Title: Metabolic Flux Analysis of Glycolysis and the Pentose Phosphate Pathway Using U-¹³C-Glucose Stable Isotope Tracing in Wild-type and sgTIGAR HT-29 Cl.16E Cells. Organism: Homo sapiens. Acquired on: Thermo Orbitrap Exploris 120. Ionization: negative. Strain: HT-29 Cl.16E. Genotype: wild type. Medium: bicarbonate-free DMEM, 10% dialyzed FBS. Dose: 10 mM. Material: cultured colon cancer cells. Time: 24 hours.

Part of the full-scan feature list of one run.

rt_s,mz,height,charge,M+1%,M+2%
391,141.0170,1.3e6,-,-,-
391,299.0139,6.1e5,-,-,-
391,87.0087,4.9e5,-,-,-
391,196.0306,2.1e5,-,-,-
392,179.0293,1.3e6,-,-,-
392,299.0069,1.3e6,-,-,-
392,90.0188,1.3e6,-,-,-
392,294.9934,6.5e5,1,14,-
392,343.0605,6.3e5,-,-,-
392,300.0172,4.6e5,-,-,-
392,341.0538,3.8e5,-,-,-
392,296.0039,3.0e5,-,-,-
392,85.0043,2.9e5,-,-,-
392,378.9909,2.7e5,-,-,-
392,143.9750,2.5e5,-,-,-
392,297.0002,1.3e6,-,-,-
392,342.0572,6.5e5,-,-,-
392,73.0295,4.7e5,-,-,-
392,377.9876,3.0e5,-,-,-
392,298.0104,2.8e5,-,-,-
392,339.0471,3.3e5,-,-,-
392,188.9682,3.1e5,-,-,-
393,217.0030,1.2e6,-,-,-
393,111.0200,6.4e5,-,-,-
393,254.9717,5.7e5,-,-,-
393,235.9736,2.4e5,-,-,-
393,392.9034,2.2e5,-,-,-
393,78.9591,2.0e6,-,-,-
393,397.9201,1.8e6,1,16,16
393,408.0117,1.3e6,-,-,-
393,511.9669,1.2e6,-,-,-
393,570.9717,1.0e6,-,-,-
393,114.0301,8.8e5,-,-,-
393,564.9518,6.7e5,1,23,20
393,500.4678,5.9e5,2,97,-
393,402.9949,5.3e5,1,17,-
393,504.9431,4.5e5,-,-,-
393,593.9575,3.1e5,-,-,-
393,410.0184,1.9e6,-,-,-
393,409.0150,7.3e5,-,-,-
393,254.4701,7.2e5,-,-,-
393,492.9924,6.5e5,-,-,-
393,501.4712,5.9e5,2,92,-
393,499.9660,4.0e5,-,-,-
393,512.9577,3.2e5,1,27,-
393,256.9738,2.3e5,-,-,-
393,497.9593,2.2e5,-,-,-
393,255.9751,1.4e6,-,-,-
393,117.0194,1.4e6,-,-,-
393,415.9307,1.1e6,1,16,-
393,73.0295,7.6e5,-,-,-
393,112.0517,7.1e5,-,-,-
393,113.0267,6.0e5,-,-,-
393,534.9521,5.6e5,-,-,-
393,486.9748,5.4e5,-,-,-
393,594.9607,4.7e5,-,-,-
393,203.0231,4.5e5,-,-,-
393,531.9420,3.6e5,-,-,-
393,92.0345,3.3e5,-,-,-
393,767.9433,2.7e5,2,76,-
393,511.4591,2.6e5,-,-,-
393,509.9478,2.3e5,2,46,-
393,550.9548,2.3e5,-,-,-
393,512.4628,2.1e5,-,-,-
393,532.9453,2.1e5,-,-,-
394,512.9702,1.8e6,1,5,-
394,569.9686,1.5e6,-,-,-
394,255.4734,1.2e6,1,17,-
394,534.9394,3.6e5,1,21,-
394,533.9487,3.6e5,-,-,-
394,251.9617,3.0e5,-,-,-
394,533.9361,2.7e5,-,-,-
394,112.0234,2.6e5,-,-,-
394,202.0289,2.1e5,-,-,-
394,509.9600,9.5e5,1,53,29
394,491.9910,7.4e5,-,-,-
394,78.9591,1.6e6,-,-,-
394,523.4536,2.4e5,2,88,-
394,96.9696,4.8e5,-,-,-
395,112.0123,1.7e6,-,-,-
395,117.0196,6.4e5,-,-,-
395,120.0316,2.4e5,-,-,-
396,78.9590,1.5e6,-,-,-
396,175.0158,7.1e5,-,-,-
396,157.0143,8.1e5,-,-,-
396,563.0542,3.5e5,2,107,-
396,566.0637,3.3e5,2,61,-
396,561.5495,2.6e5,2,85,-
396,175.0248,1.0e6,1,8,-
396,134.0361,6.2e5,-,-,-
396,130.0227,2.5e5,-,-,-
396,562.5523,2.5e5,-,-,-
396,87.0362,2.1e5,-,-,-
397,90.0188,1.2e6,-,-,-
397,133.0328,6.5e5,-,-,-
397,143.0461,4.6e5,-,-,-
397,129.0194,3.2e5,-,-,-
397,634.1298,2.5e5,-,-,-
397,71.0324,2.2e5,-,-,-
397,353.0044,2.2e5,-,-,-
397,297.0669,2.1e5,-,-,-
397,178.0259,1.6e6,-,-,-
397,78.9591,1.1e6,-,-,-
397,175.0159,9.1e5,-,-,-
397,87.0087,6.7e5,-,-,-
397,88.0121,5.1e5,-,-,-
397,176.0192,3.7e5,-,-,-
397,86.0328,3.2e5,-,-,-
397,131.0261,3.1e5,-,-,-
397,645.1675,2.9e5,-,-,-
397,345.0720,2.8e5,-,-,-
397,85.0295,2.8e5,-,-,-
397,130.9986,2.1e5,-,-,-
397,338.0487,1.1e6,1,18,-
397,177.0226,9.0e5,-,-,-
397,88.0396,4.8e5,-,-,-
397,198.0407,4.2e5,-,-,-
397,132.0294,3.4e5,-,-,-
397,624.1749,3.0e5,-,-,-
397,298.5718,2.9e5,-,-,-
397,296.0635,2.1e5,-,-,-
397,274.0956,1.6e6,-,-,-
397,203.0866,8.8e5,-,-,-
397,143.0462,7.5e5,-,-,-
397,168.9894,5.7e5,-,-,-
397,310.0901,5.0e5,-,-,-
397,310.0805,5.0e5,-,-,-
397,254.0783,4.9e5,-,-,-
397,135.0120,3.5e5,-,-,-
397,312.0920,3.2e5,-,-,-
397,256.0850,2.9e5,-,-,-
397,318.5680,2.4e5,2,64,-
398,304.0609,1.7e6,-,-,-
398,277.1056,1.5e6,-,-,-
398,276.1022,1.4e6,-,-,-
398,308.0739,1.1e6,2,63,-
398,639.1472,1.0e6,-,-,-
398,306.0673,9.6e5,-,-,-
398,311.0935,7.8e5,-,-,-
398,343.0655,6.9e5,-,-,-
398,275.0989,6.5e5,-,-,-
398,279.1123,5.5e5,-,-,-
398,201.0709,5.3e5,-,-,-
398,310.5817,3.7e5,-,-,-
398,313.1001,3.3e5,-,-,-
398,133.0053,2.9e5,-,-,-
398,312.0967,2.8e5,-,-,-
398,133.0521,2.8e5,-,-,-
398,298.0702,2.6e5,-,-,-
398,309.0774,1.1e6,2,63,-
398,342.0623,6.2e5,-,-,-
398,278.1090,5.4e5,-,-,-
398,311.0839,5.1e5,-,-,-
398,644.1646,4.4e5,-,-,-
398,299.5752,3.2e5,-,-,-
398,259.0950,3.0e5,-,-,-
398,134.0087,2.8e5,-,-,-
398,258.0917,2.5e5,-,-,-
398,312.0867,2.3e5,-,-,-
398,202.0788,1.5e6,1,20,-
398,192.0231,1.3e6,-,-,-
398,306.0767,1.2e6,-,-,-
398,635.1336,1.0e6,1,53,-
398,340.0553,8.1e5,1,33,12
398,643.1607,6.2e5,-,-,-
398,344.0687,2.7e5,-,-,-
398,299.0734,2.4e5,-,-,-
398,640.1506,1.3e6,1,62,-
398,637.1404,1.3e6,-,-,-
398,173.0092,7.1e5,-,-,-
398,128.0354,5.3e5,-,-,-
399,281.0375,1.0e6,-,-,-
399,633.1267,8.6e5,-,-,-
399,642.1576,8.2e5,-,-,-
399,638.1436,1.5e6,-,-,-
399,671.0796,3.5e5,-,-,-
399,676.0968,2.1e5,-,-,-
399,673.0862,3.6e5,-,-,-
399,279.0219,2.5e5,-,-,-
400,672.0816,4.3e5,-,-,-
400,661.1289,3.2e5,-,-,-
400,674.0890,3.2e5,-,-,-
400,669.0726,3.0e5,1,62,-
400,667.0646,2.7e5,-,-,-
400,675.0931,2.4e5,-,-,-
400,662.1325,3.3e5,1,56,80
400,655.1080,2.6e5,1,39,-
401,141.0170,1.1e6,-,-,-
401,175.0166,4.4e5,-,-,-
401,88.0404,2.1e5,-,-,-
401,660.1256,4.4e5,-,-,-
401,659.1220,3.7e5,-,-,-
401,450.0440,3.4e5,-,-,-
401,657.1152,2.9e5,-,-,-
401,682.1071,2.2e5,1,57,-
401,448.0373,9.4e5,-,-,-
401,449.0406,6.5e5,-,-,-
401,194.9058,8.8e5,-,-,-
401,447.0339,7.6e5,-,-,-
401,442.0171,5.4e5,-,-,-
